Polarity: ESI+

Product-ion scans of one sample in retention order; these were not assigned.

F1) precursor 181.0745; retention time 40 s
84.081,53 | 86.097,84 | 94.063,64 | 95.044,36 | 110.073,42 | 112.076,51 | 114.959,27 | 125.961,53 | 129.100,44 | 132.100,47 | 134.989,42 | 138.065,100

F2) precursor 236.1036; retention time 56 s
84.078,2 | 100.073,3 | 101.060,2 | 108.044,2 | 110.977,2 | 115.062,3 | 120.085,2 | 123.076,2 | 133.040,3 | 134.065,2 | 135.056,2 | 141.070,3 | 142.051,11 | 149.059,6 | 150.063,7 | 160.060,5 | 160.105,3 | 161.068,2 | 162.071,2 | 164.078,5 | 166.083,2 | 170.042,3 | 172.064,2 | 173.069,3 | 174.068,2 | 176.047,4 | 176.069,2 | 177.062,3 | 183.072,3 | 192.070,3 | 200.083,2 | 206.986,2 | 218.094,29 | 219.072,3 | 219.102,3 | 236.105,100

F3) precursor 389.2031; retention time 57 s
82.067,4 | 83.049,5 | 97.032,6 | 97.051,6 | 99.043,4 | 115.089,5 | 117.051,5 | 132.106,5 | 139.066,8 | 144.065,5 | 146.088,13 | 156.096,5 | 168.061,7 | 172.057,6 | 178.123,5 | 188.077,5 | 193.116,8 | 195.106,7 | 202.100,5 | 209.121,5 | 213.121,5 | 217.102,5 | 226.110,7 | 239.155,5 | 241.081,5 | 254.112,5 | 257.075,6 | 296.101,5 | 341.177,7 | 355.187,5 | 371.187,6 | 372.224,7 | 385.888,8 | 387.151,10 | 387.209,6 | 389.205,100

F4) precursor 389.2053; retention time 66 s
86.095,6 | 88.038,4 | 98.056,3 | 112.048,6 | 129.071,4 | 146.090,5 | 150.088,4 | 151.074,5 | 155.022,6 | 160.074,4 | 162.899,4 | 169.048,3 | 172.094,4 | 173.068,5 | 190.121,5 | 192.095,4 | 203.138,4 | 204.063,4 | 210.115,4 | 212.069,4 | 213.073,4 | 226.112,5 | 239.154,4 | 255.073,4 | 275.136,5 | 276.096,4 | 284.144,3 | 303.166,10 | 322.136,4 | 332.076,3 | 345.038,4 | 365.854,5 | 370.139,5 | 387.161,5 | 387.193,8 | 389.205,100

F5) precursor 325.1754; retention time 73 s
95.017,4 | 125.048,4 | 125.070,7 | 129.101,4 | 131.065,4 | 149.134,4 | 151.087,4 | 164.998,5 | 168.111,5 | 176.078,5 | 187.077,5 | 189.104,5 | 195.079,5 | 198.078,6 | 206.065,4 | 215.053,4 | 225.121,7 | 227.033,4 | 231.112,4 | 237.102,4 | 249.162,4 | 263.202,4 | 271.058,4 | 275.061,4 | 276.030,4 | 280.112,4 | 299.105,4 | 303.057,4 | 307.118,4 | 317.672,5 | 318.125,4 | 321.062,7 | 323.163,9 | 323.251,5 | 325.177,100

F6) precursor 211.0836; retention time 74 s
96.042,3 | 96.054,3 | 105.031,6 | 116.053,3 | 120.083,5 | 123.093,3 | 126.069,7 | 130.962,3 | 133.089,3 | 139.043,5 | 143.992,3 | 146.097,4 | 153.056,3 | 154.061,13 | 171.022,3 | 177.059,5 | 178.086,3 | 192.070,3 | 192.180,3 | 195.124,3 | 196.059,4 | 197.935,3 | 201.061,5 | 204.845,2 | 205.142,2 | 209.129,3 | 211.085,100

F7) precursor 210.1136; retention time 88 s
96.044,11 | 122.069,5 | 133.106,3 | 137.098,3 | 149.064,5 | 191.060,5 | 191.996,3 | 194.079,3 | 195.037,4 | 207.114,4 | 210.114,100

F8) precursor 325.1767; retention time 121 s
82.065,9 | 99.119,8 | 101.061,10 | 107.057,11 | 124.036,10 | 140.082,6 | 162.097,8 | 174.095,7 | 178.089,9 | 179.019,9 | 188.072,8 | 189.098,13 | 190.084,8 | 190.107,9 | 204.116,11 | 207.114,86 | 215.196,6 | 239.058,10 | 251.104,4 | 256.120,10 | 280.163,7 | 284.012,7 | 285.031,7 | 290.175,6 | 309.094,10 | 311.134,10 | 321.118,7 | 323.168,8 | 325.175,100

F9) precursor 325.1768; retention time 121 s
97.028,9 | 101.064,11 | 106.064,7 | 107.050,4 | 109.061,7 | 125.943,8 | 145.086,5 | 162.110,5 | 189.095,7 | 194.994,8 | 207.114,32 | 212.088,9 | 216.091,7 | 219.090,5 | 221.019,6 | 221.089,5 | 221.127,4 | 225.120,4 | 235.121,4 | 261.040,7 | 263.139,6 | 270.052,6 | 277.153,6 | 280.905,8 | 286.288,4 | 296.168,8 | 299.050,8 | 305.098,4 | 307.128,6 | 323.064,7 | 323.151,4 | 325.176,100

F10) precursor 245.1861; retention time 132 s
86.096,100 | 87.098,15 | 118.086,4 | 125.022,4 | 129.055,4 | 132.121,4 | 143.084,6 | 170.096,5 | 182.160,6 | 183.057,4 | 185.093,5 | 193.024,5 | 194.036,4 | 195.018,4 | 196.099,4 | 197.127,9 | 198.065,5 | 198.110,4 | 199.041,4 | 199.091,6 | 200.120,4 | 200.172,4 | 203.075,4 | 203.107,4 | 204.140,4 | 208.108,4 | 224.057,4 | 228.101,4 | 228.132,4 | 229.078,4 | 230.050,5 | 233.074,4 | 239.097,4 | 245.189,74

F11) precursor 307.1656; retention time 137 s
83.061,13 | 84.044,12 | 96.042,11 | 112.023,12 | 117.071,16 | 118.062,10 | 122.059,11 | 123.100,13 | 130.069,16 | 139.024,19 | 147.044,15 | 148.078,13 | 155.989,11 | 158.868,12 | 159.088,12 | 162.147,13 | 165.065,14 | 166.084,13 | 175.024,11 | 176.069,12 | 179.020,10 | 181.051,24 | 185.027,15 | 185.094,17 | 186.128,13 | 189.075,16 | 194.078,13 | 201.099,11 | 206.080,12 | 211.117,12 | 219.059,10 | 233.042,17 | 244.132,13 | 251.000,11 | 305.120,29 | 307.167,100

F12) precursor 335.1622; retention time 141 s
84.079,30 | 86.092,22 | 91.053,22 | 116.070,18 | 121.064,19 | 134.101,14 | 135.056,15 | 140.068,15 | 148.064,24 | 149.069,15 | 152.075,13 | 163.122,13 | 171.110,14 | 174.082,12 | 174.142,17 | 175.091,20 | 176.056,12 | 183.092,14 | 185.119,14 | 190.107,23 | 192.146,13 | 202.146,13 | 216.964,13 | 221.167,15 | 235.109,48 | 236.098,12 | 239.999,21 | 251.098,14 | 256.098,19 | 274.116,13 | 277.055,14 | 301.184,12 | 319.124,15 | 333.150,37 | 333.194,14 | 335.162,100

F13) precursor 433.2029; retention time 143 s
86.095,32 | 106.047,13 | 112.076,13 | 120.081,22 | 146.060,32 | 156.092,18 | 159.071,21 | 162.062,13 | 174.050,13 | 180.084,15 | 195.109,24 | 206.048,14 | 206.089,20 | 207.073,15 | 207.165,14 | 208.072,14 | 213.050,23 | 230.112,18 | 238.118,18 | 240.102,15 | 245.059,15 | 245.123,20 | 247.102,15 | 248.140,21 | 253.168,18 | 265.090,14 | 271.112,16 | 279.057,15 | 283.110,28 | 303.085,14 | 307.097,15 | 333.123,19 | 359.158,15 | 387.210,13 | 431.190,26 | 433.198,100

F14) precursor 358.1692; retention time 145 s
75.010,3 | 81.034,5 | 113.024,4 | 115.088,3 | 120.086,3 | 129.100,5 | 131.083,3 | 148.084,3 | 153.098,3 | 157.085,3 | 165.100,3 | 183.113,4 | 189.123,3 | 196.017,3 | 200.139,10 | 201.099,3 | 201.143,3 | 202.108,4 | 206.077,3 | 213.058,3 | 214.107,8 | 228.136,3 | 268.097,3 | 273.069,5 | 278.066,3 | 296.120,3 | 312.173,3 | 314.134,3 | 315.135,3 | 338.092,3 | 339.086,3 | 339.708,3 | 340.154,10 | 341.160,3 | 356.158,9 | 358.169,100

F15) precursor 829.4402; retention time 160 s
86.096,6 | 133.059,1 | 133.085,3 | 167.058,1 | 175.132,1 | 203.047,2 | 209.094,2 | 218.078,2 | 245.102,2 | 274.165,2 | 278.122,2 | 295.165,2 | 335.153,2 | 422.209,1 | 440.210,1 | 450.191,2 | 467.188,2 | 474.671,2 | 482.197,2 | 504.209,2 | 526.170,2 | 530.182,1 | 678.879,2 | 750.988,1 | 767.445,1 | 769.985,1 | 778.283,1 | 807.298,1 | 809.459,1 | 812.270,2 | 817.310,1 | 826.209,2 | 826.311,3 | 826.354,2 | 827.393,2 | 829.440,100

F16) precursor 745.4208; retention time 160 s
82.066,6 | 84.039,3 | 114.065,5 | 117.077,3 | 121.088,3 | 136.054,3 | 192.037,3 | 201.057,8 | 223.059,3 | 234.078,3 | 237.128,5 | 247.113,3 | 268.079,6 | 271.117,3 | 272.136,4 | 279.107,3 | 316.114,4 | 324.139,4 | 326.130,3 | 348.122,5 | 379.083,4 | 398.146,3 | 406.258,3 | 410.194,3 | 412.178,4 | 415.144,4 | 423.176,4 | 436.186,4 | 501.136,4 | 512.182,4 | 588.138,3 | 741.379,6 | 742.276,4 | 742.401,11 | 743.275,5 | 745.419,100

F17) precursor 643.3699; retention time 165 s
108.082,5 | 121.082,3 | 122.099,3 | 124.078,7 | 138.094,11 | 164.069,8 | 166.089,10 | 168.104,5 | 180.103,75 | 181.106,7 | 182.079,5 | 198.118,3 | 205.087,3 | 210.113,3 | 211.120,3 | 212.106,3 | 212.134,2 | 213.080,3 | 224.130,3 | 225.133,3 | 234.114,3 | 245.166,13 | 246.167,4 | 270.137,4 | 272.146,3 | 286.161,3 | 287.172,3 | 304.184,4 | 305.188,100 | 306.192,14 | 345.174,5 | 346.176,3 | 469.234,4 | 609.330,4 | 640.345,5 | 641.322,5

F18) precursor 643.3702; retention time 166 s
126.091,10 | 136.073,8 | 138.094,9 | 155.073,8 | 157.093,9 | 160.078,12 | 166.089,18 | 175.094,11 | 180.105,50 | 182.084,13 | 192.068,8 | 205.102,8 | 207.120,9 | 225.104,10 | 238.082,8 | 245.164,13 | 281.089,8 | 291.168,12 | 305.189,100 | 306.186,14 | 344.172,11 | 346.177,8 | 365.681,7 | 451.178,9 | 471.268,7 | 484.169,8 | 534.310,8 | 591.313,12 | 609.332,10 | 622.268,11 | 622.297,9 | 623.278,8 | 640.301,8 | 640.361,11 | 641.233,8 | 641.325,8

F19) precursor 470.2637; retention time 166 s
83.085,6 | 122.096,2 | 124.077,3 | 126.089,6 | 148.078,3 | 152.070,3 | 166.086,10 | 178.085,4 | 180.102,7 | 183.090,3 | 194.080,4 | 197.108,7 | 198.115,6 | 199.122,2 | 211.125,13 | 212.130,7 | 213.140,4 | 225.140,7 | 227.157,3 | 269.131,3 | 270.134,3 | 271.146,9 | 272.151,9 | 273.163,3 | 283.145,2 | 285.161,16 | 286.165,5 | 327.170,3 | 330.156,3 | 343.164,3 | 344.174,26 | 345.180,65 | 346.183,9 | 347.185,3 | 468.252,6 | 470.265,100

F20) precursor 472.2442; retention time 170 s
80.048,4 | 96.081,3 | 108.080,4 | 120.081,6 | 121.087,8 | 124.078,5 | 137.027,3 | 137.062,3 | 138.095,7 | 140.035,3 | 159.046,3 | 162.096,3 | 166.088,4 | 168.065,9 | 168.103,7 | 171.078,3 | 179.109,4 | 180.102,100 | 181.105,13 | 226.128,3 | 261.117,3 | 269.128,3 | 289.133,3 | 293.195,8 | 303.171,51 | 304.177,4 | 328.117,3 | 343.167,4 | 345.164,4 | 346.125,4 | 347.162,47 | 348.168,7 | 349.167,7 | 399.272,3 | 470.268,13 | 472.251,17

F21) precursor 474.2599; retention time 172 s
83.086,1 | 84.081,2 | 108.078,1 | 120.078,5 | 121.087,4 | 122.094,1 | 124.074,1 | 126.093,2 | 132.046,1 | 134.098,1 | 136.113,3 | 138.093,4 | 144.092,1 | 162.094,3 | 168.103,7 | 169.104,1 | 176.068,1 | 180.102,100 | 181.105,10 | 230.076,1 | 233.165,1 | 293.186,3 | 294.187,2 | 303.168,5 | 305.186,15 | 306.186,1 | 326.160,1 | 331.159,1 | 347.161,7 | 348.167,1 | 472.232,1 | 474.261,6

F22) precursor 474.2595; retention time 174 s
81.068,9 | 126.091,22 | 130.085,8 | 136.061,10 | 151.092,13 | 152.074,10 | 161.092,10 | 167.081,11 | 168.101,15 | 173.100,8 | 180.101,100 | 181.082,17 | 197.013,12 | 202.094,9 | 208.121,10 | 210.092,9 | 226.128,9 | 233.160,9 | 237.094,9 | 249.073,10 | 252.103,11 | 253.096,10 | 260.168,10 | 270.126,9 | 301.155,10 | 301.179,9 | 304.086,10 | 305.189,13 | 306.181,10 | 321.108,12 | 331.167,12 | 350.154,11 | 440.204,12 | 456.129,13 | 472.304,16 | 474.261,16

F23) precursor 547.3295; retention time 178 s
130.067,6 | 150.089,6 | 174.095,12 | 183.088,12 | 184.105,6 | 195.090,11 | 196.103,6 | 197.107,6 | 198.115,11 | 210.108,10 | 211.123,7 | 213.143,17 | 223.123,17 | 224.135,6 | 225.141,18 | 229.052,7 | 237.136,16 | 238.145,7 | 239.156,15 | 245.135,6 | 271.147,19 | 272.153,26 | 283.147,13 | 284.145,7 | 297.160,51 | 298.171,48 | 299.175,17 | 304.126,7 | 420.234,8 | 422.174,6 | 422.243,18 | 423.248,17 | 424.267,6 | 467.171,6 | 545.318,13 | 547.329,100

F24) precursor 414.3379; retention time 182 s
81.032,6 | 83.087,7 | 95.086,8 | 98.096,6 | 122.065,7 | 123.082,10 | 152.053,6 | 166.086,5 | 167.102,10 | 170.073,5 | 180.106,11 | 189.128,8 | 196.075,7 | 218.055,11 | 229.099,6 | 236.098,6 | 253.070,6 | 266.067,6 | 277.166,7 | 293.121,10 | 302.055,7 | 308.152,6 | 334.144,6 | 334.212,7 | 339.035,8 | 342.181,8 | 355.715,7 | 360.874,7 | 377.227,6 | 386.178,8 | 394.211,6 | 396.087,6 | 409.215,6 | 412.234,6 | 412.290,7 | 414.338,100

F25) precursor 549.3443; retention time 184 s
122.095,3 | 126.093,4 | 136.074,2 | 150.091,2 | 164.072,4 | 166.088,3 | 184.099,2 | 197.105,2 | 210.116,4 | 211.125,5 | 212.127,2 | 213.139,2 | 223.122,2 | 224.130,3 | 225.138,10 | 226.145,3 | 227.153,5 | 239.156,4 | 240.164,4 | 241.169,3 | 242.176,2 | 269.126,3 | 271.147,5 | 272.155,2 | 284.156,2 | 285.162,3 | 299.176,42 | 300.184,48 | 301.190,28 | 302.196,5 | 424.263,7 | 425.266,12 | 426.274,13 | 427.275,4 | 547.326,5 | 549.345,100

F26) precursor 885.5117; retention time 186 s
150.093,7 | 152.072,6 | 180.104,9 | 225.138,12 | 239.156,9 | 270.135,9 | 283.141,16 | 302.165,6 | 343.168,61 | 344.172,16 | 376.207,11 | 377.207,14 | 378.222,8 | 390.219,6 | 435.215,8 | 436.222,13 | 450.240,6 | 466.239,17 | 467.234,6 | 468.251,17 | 502.300,9 | 508.246,7 | 509.254,13 | 510.265,22 | 511.267,10 | 633.324,9 | 634.342,8 | 635.339,36 | 636.348,15 | 758.417,12 | 760.429,49 | 761.432,28 | 762.434,6 | 882.481,8 | 883.503,29 | 885.514,100

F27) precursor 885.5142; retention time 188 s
164.069,2 | 166.089,3 | 180.100,5 | 211.124,5 | 221.121,2 | 225.139,6 | 237.140,3 | 269.129,2 | 271.144,4 | 283.140,5 | 305.187,3 | 317.197,2 | 325.152,3 | 343.164,31 | 344.171,10 | 348.209,2 | 376.206,3 | 377.213,4 | 436.223,3 | 437.227,3 | 466.235,5 | 467.241,4 | 468.242,7 | 502.296,3 | 508.243,2 | 509.252,3 | 510.263,7 | 633.330,5 | 635.341,8 | 636.348,4 | 760.429,21 | 761.435,15 | 875.087,2 | 882.476,4 | 883.493,26 | 885.513,100

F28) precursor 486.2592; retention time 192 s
109.103,8 | 141.113,7 | 146.072,6 | 149.059,6 | 157.082,6 | 158.085,6 | 163.112,7 | 168.102,8 | 173.129,10 | 182.080,8 | 194.118,7 | 211.098,8 | 212.098,9 | 214.108,8 | 227.115,6 | 228.116,6 | 238.136,6 | 245.195,6 | 249.090,6 | 267.127,9 | 284.105,6 | 285.162,6 | 296.147,6 | 301.168,10 | 302.120,6 | 305.206,6 | 338.274,8 | 345.144,14 | 346.148,7 | 346.186,6 | 347.144,7 | 359.158,6 | 361.179,13 | 398.151,9 | 484.289,13 | 486.264,100

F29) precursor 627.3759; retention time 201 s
123.101,4 | 129.071,4 | 132.081,7 | 150.091,18 | 164.070,4 | 180.105,7 | 192.104,28 | 193.111,8 | 197.106,5 | 210.114,55 | 211.116,19 | 212.124,5 | 229.131,3 | 259.100,4 | 277.101,4 | 304.190,6 | 313.131,4 | 323.198,5 | 330.150,4 | 333.250,3 | 335.197,100 | 336.199,23 | 337.202,4 | 344.181,4 | 347.142,5 | 363.256,4 | 365.135,3 | 454.224,3 | 462.196,7 | 470.171,4 | 478.201,5 | 482.230,4 | 532.783,3 | 538.218,3 | 625.219,3 | 625.261,9

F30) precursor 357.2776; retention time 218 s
109.080,5 | 123.119,5 | 127.082,8 | 135.119,7 | 137.103,6 | 145.100,8 | 161.134,8 | 163.132,6 | 173.134,11 | 175.147,12 | 177.161,5 | 189.165,11 | 198.143,5 | 201.166,5 | 209.151,6 | 215.183,6 | 217.195,19 | 221.156,10 | 229.157,5 | 233.179,5 | 243.110,5 | 247.169,5 | 261.180,6 | 273.192,6 | 275.179,7 | 275.208,7 | 282.149,6 | 301.220,5 | 311.229,5 | 315.176,6 | 321.240,7 | 333.159,6 | 344.177,5 | 355.261,6 | 355.294,9 | 357.280,100
